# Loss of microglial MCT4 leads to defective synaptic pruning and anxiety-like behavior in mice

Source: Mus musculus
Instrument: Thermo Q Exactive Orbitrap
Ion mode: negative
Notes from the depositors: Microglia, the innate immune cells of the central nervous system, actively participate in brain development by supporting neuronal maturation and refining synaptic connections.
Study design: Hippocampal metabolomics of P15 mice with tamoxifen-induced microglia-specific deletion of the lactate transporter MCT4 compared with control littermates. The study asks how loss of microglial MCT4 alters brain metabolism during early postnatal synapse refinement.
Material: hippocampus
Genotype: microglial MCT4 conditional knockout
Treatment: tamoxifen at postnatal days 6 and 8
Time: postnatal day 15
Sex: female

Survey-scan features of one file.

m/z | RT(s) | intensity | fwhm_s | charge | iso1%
130.991 | 102 | 1.1e4 | 3 | - | -
159.938 | 102 | 1.1e4 | 7 | - | -
327.878 | 102 | 1.1e4 | 10 | - | -
328.875 | 102 | 1.0e4 | 8 | - | -
187.097 | 102 | 9.8e3 | 20 | - | -
238.912 | 102 | 8.1e3 | 4 | - | -
283.155 | 102 | 7.0e3 | 4 | - | -
121.914 | 102 | 6.3e3 | 11 | - | -
260.902 | 102 | 6.0e3 | 14 | - | -
366.928 | 102 | 5.3e3 | 8 | - | -
313.862 | 102 | 5.3e3 | 5 | - | -
210.931 | 102 | 5.2e3 | 5 | - | -
311.896 | 102 | 4.9e3 | 8 | - | -
235.986 | 102 | 4.6e3 | 4 | - | -
210.937 | 102 | 4.5e3 | 9 | - | -
140.985 | 103 | 7.3e4 | 56 | - | -
159.101 | 103 | 4.3e4 | 3 | - | -
160.934 | 103 | 3.8e4 | 7 | - | -
229.144 | 103 | 2.9e4 | 3 | - | -
301.165 | 103 | 8.7e3 | 3 | - | -
243.123 | 103 | 7.6e3 | 3 | - | -
273.134 | 103 | 7.6e3 | 7 | - | -
164.949 | 103 | 5.8e3 | 9 | - | -
153.922 | 103 | 5.4e3 | 9 | - | -
208.945 | 103 | 4.8e3 | 15 | - | -
149.993 | 103 | 1.5e4 | 2 | - | -
127.111 | 103 | 1.5e4 | 2 | - | -
116.932 | 103 | 1.1e4 | 3 | - | -
173.117 | 104 | 4.6e4 | 4 | - | -
225.113 | 104 | 9.0e3 | 6 | - | -
199.097 | 104 | 8.8e3 | 6 | - | -
155.107 | 104 | 8.3e3 | 16 | - | -
241.573 | 104 | 6.3e4 | 2 | - | -
167.019 | 104 | 6.0e4 | 3 | - | -
234.064 | 104 | 6.0e4 | 2 | - | -
236.096 | 104 | 5.9e4 | 1 | - | -
115.919 | 104 | 5.3e4 | 13 | - | -
158.911 | 104 | 4.8e4 | 5 | - | -
213.025 | 104 | 4.7e4 | 3 | - | -
244.997 | 104 | 2.1e4 | 2 | - | -
193.089 | 104 | 1.5e4 | 3 | - | -
115.002 | 104 | 1.2e4 | 15 | - | -
228.040 | 104 | 1.0e4 | 3 | - | -
179.055 | 104 | 8.0e3 | 2 | - | -
229.037 | 104 | 7.0e3 | 2 | - | -
253.144 | 104 | 6.5e3 | 3 | - | -
125.023 | 104 | 4.9e3 | 8 | - | -
497.167 | 105 | 9.1e4 | 1 | - | -
249.077 | 105 | 8.6e4 | 2 | - | -
315.181 | 105 | 2.9e4 | 3 | - | -
227.128 | 105 | 1.6e4 | 5 | - | -
120.019 | 105 | 1.2e4 | 3 | - | -
197.117 | 105 | 1.1e4 | 5 | - | -
161.045 | 105 | 8.2e3 | 2 | - | -
82.039 | 105 | 6.7e4 | 21 | - | -
241.144 | 105 | 6.7e4 | 3 | - | -
118.925 | 105 | 5.0e4 | 3 | - | -
143.070 | 105 | 4.2e4 | 21 | - | -
185.081 | 105 | 2.2e4 | 3 | - | -
159.083 | 105 | 1.9e4 | 3 | - | -
261.060 | 105 | 1.5e4 | 4 | - | -
100.990 | 105 | 1.2e4 | 4 | - | -
247.137 | 105 | 1.0e4 | 2 | - | -
305.032 | 105 | 9.8e3 | 4 | - | -
184.097 | 105 | 8.5e3 | 4 | - | -
186.121 | 105 | 7.4e3 | 2 | - | -
232.869 | 105 | 5.9e3 | 41 | - | -
269.139 | 106 | 6.5e4 | 2 | - | -
157.068 | 106 | 6.0e4 | 3 | - | -
199.133 | 106 | 4.5e4 | 3 | - | -
134.893 | 106 | 4.2e4 | 4 | - | -
235.100 | 106 | 2.2e4 | 4 | - | -
285.134 | 106 | 1.5e4 | 2 | - | -
253.111 | 106 | 1.2e4 | 2 | - | -
155.070 | 106 | 1.2e4 | 13 | - | -
136.890 | 106 | 1.1e4 | 3 | - | -
99.924 | 106 | 1.1e4 | 7 | - | -
172.039 | 106 | 9.1e3 | 3 | - | -
279.127 | 106 | 7.4e3 | 3 | - | -
211.046 | 106 | 7.3e3 | 2 | - | -
108.044 | 106 | 7.1e3 | 4 | - | -
221.085 | 106 | 6.9e3 | 3 | - | -
126.055 | 106 | 6.8e3 | 53 | - | -
281.034 | 106 | 6.4e3 | 3 | - | -
157.122 | 106 | 9.1e4 | 58 | 1 | 10
129.054 | 106 | 6.3e4 | 23 | - | -
307.065 | 106 | 5.1e4 | 5 | - | -
241.057 | 106 | 5.1e4 | 2 | - | -
175.079 | 106 | 5.0e4 | 4 | - | -
171.138 | 106 | 3.6e4 | 22 | - | -
163.078 | 106 | 3.1e4 | 5 | - | -
339.002 | 106 | 2.9e4 | 4 | - | -
177.094 | 106 | 2.2e4 | 3 | - | -
223.045 | 106 | 2.1e4 | 7 | - | -
288.083 | 106 | 1.4e4 | 2 | - | -
137.023 | 106 | 1.3e4 | 9 | - | -
167.070 | 106 | 1.2e4 | 9 | - | -
131.070 | 106 | 1.1e4 | 19 | - | -
227.201 | 106 | 1.1e4 | 14 | - | -
125.059 | 106 | 1.1e4 | 7 | - | -
